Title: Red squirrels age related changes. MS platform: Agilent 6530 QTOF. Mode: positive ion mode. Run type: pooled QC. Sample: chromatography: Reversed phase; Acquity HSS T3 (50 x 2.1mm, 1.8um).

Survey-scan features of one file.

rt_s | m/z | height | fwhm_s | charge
46 | 198.086 | 2.9e3 | 3 | -
46 | 356.948 | 2.7e3 | 5 | -
46 | 315.077 | 2.4e3 | 6 | -
46 | 219.028 | 2.9e3 | 4 | -
47 | 257.145 | 2.3e3 | 6 | -
48 | 157.044 | 3.5e3 | 3 | -
48 | 236.149 | 3.0e3 | 8 | -
49 | 132.986 | 3.8e3 | 6 | -
49 | 258.115 | 3.8e3 | 5 | -
49 | 276.108 | 3.4e3 | 13 | -
49 | 125.986 | 2.8e3 | 6 | -
49 | 114.065 | 2.8e3 | 10 | -
50 | 160.132 | 1.1e4 | 4 | 1
50 | 293.097 | 5.3e3 | 14 | -
50 | 170.082 | 2.4e3 | 5 | -
51 | 315.073 | 2.4e3 | 5 | -
51 | 286.121 | 1.4e4 | 5 | 1
51 | 308.102 | 4.2e3 | 5 | -
51 | 219.021 | 3.8e3 | 13 | -
51 | 146.042 | 2.7e3 | 5 | -
51 | 149.100 | 2.3e3 | 9 | -
52 | 160.095 | 5.6e3 | 8 | -
52 | 142.938 | 4.9e3 | 13 | -
52 | 164.921 | 3.3e3 | 12 | -
52 | 175.004 | 1.0e4 | 5 | -
53 | 55.055 | 1.1e4 | 6 | -
53 | 254.118 | 9.4e3 | 6 | -
53 | 219.096 | 6.7e3 | 6 | -
53 | 155.041 | 4.2e3 | 6 | -
53 | 113.027 | 2.9e3 | 7 | -
53 | 174.042 | 2.9e3 | 3 | -
53 | 296.067 | 2.4e3 | 13 | -
54 | 142.941 | 4.0e3 | 13 | -
54 | 115.050 | 2.9e3 | 6 | -
54 | 289.211 | 2.5e3 | 6 | -
54 | 217.068 | 6.7e3 | 6 | -
55 | 190.994 | 3.5e3 | 8 | -
55 | 84.045 | 1.0e4 | 5 | -
55 | 259.093 | 2.3e3 | 3 | -
56 | 189.123 | 5.0e3 | 5 | -
56 | 74.024 | 4.3e3 | 6 | -
56 | 76.040 | 2.8e3 | 5 | -
56 | 139.050 | 1.3e4 | 5 | -
56 | 267.059 | 5.8e3 | 5 | -
56 | 245.078 | 4.1e3 | 5 | -
58 | 175.006 | 1.1e4 | 3 | -
58 | 266.122 | 6.0e3 | 7 | -
58 | 158.117 | 5.1e3 | 7 | -
58 | 142.087 | 3.4e3 | 6 | -
58 | 91.039 | 4.7e3 | 11 | -
58 | 173.045 | 2.3e3 | 7 | -
59 | 205.032 | 1.1e4 | 12 | -
59 | 184.085 | 6.3e3 | 9 | -
59 | 233.982 | 6.1e3 | 11 | -
59 | 110.013 | 4.8e3 | 12 | -
59 | 113.031 | 2.9e3 | 6 | -
59 | 63.045 | 2.8e3 | 6 | -
59 | 172.041 | 7.9e3 | 15 | -
59 | 166.060 | 7.2e3 | 8 | -
59 | 123.045 | 4.1e3 | 5 | -
59 | 124.040 | 3.7e3 | 6 | -
59 | 258.110 | 2.6e3 | 13 | -
59 | 262.128 | 2.6e3 | 11 | -
60 | 305.207 | 1.0e4 | 5 | 1
60 | 286.097 | 6.0e3 | 5 | 1
60 | 95.011 | 5.6e3 | 7 | -
60 | 56.050 | 5.0e3 | 5 | -
60 | 102.055 | 4.2e3 | 7 | -
60 | 170.031 | 2.4e3 | 6 | -
60 | 231.098 | 6.3e3 | 5 | -
60 | 132.081 | 4.1e3 | 2 | -
60 | 168.097 | 3.3e3 | 9 | -
60 | 156.073 | 3.1e3 | 14 | -
60 | 143.067 | 2.5e3 | 15 | -
61 | 73.029 | 3.1e3 | 6 | -
61 | 185.985 | 2.5e3 | 14 | -
61 | 119.018 | 9.3e3 | 5 | -
61 | 65.006 | 3.7e3 | 6 | -
61 | 233.009 | 3.7e3 | 4 | -
62 | 157.040 | 5.2e3 | 4 | -
62 | 335.978 | 2.9e3 | 7 | -
62 | 280.139 | 4.3e3 | 7 | 1
62 | 161.009 | 4.0e3 | 7 | -
62 | 437.973 | 2.6e3 | 5 | -
63 | 175.021 | 1.3e4 | 3 | -
63 | 139.004 | 1.1e4 | 5 | -
63 | 236.998 | 8.4e3 | 7 | 1
63 | 210.061 | 5.4e3 | 6 | -
63 | 230.990 | 4.7e3 | 5 | -
63 | 351.050 | 3.9e3 | 5 | -
63 | 193.034 | 3.8e3 | 7 | -
63 | 58.066 | 3.2e3 | 5 | -
63 | 136.509 | 2.5e3 | 5 | -
63 | 147.031 | 9.8e3 | 6 | -
63 | 116.105 | 5.2e3 | 7 | -
63 | 111.008 | 3.4e3 | 6 | 1
63 | 407.044 | 3.1e3 | 3 | -
63 | 429.025 | 3.0e3 | 5 | -
63 | 409.018 | 2.9e3 | 5 | -
63 | 287.981 | 2.7e3 | 6 | -
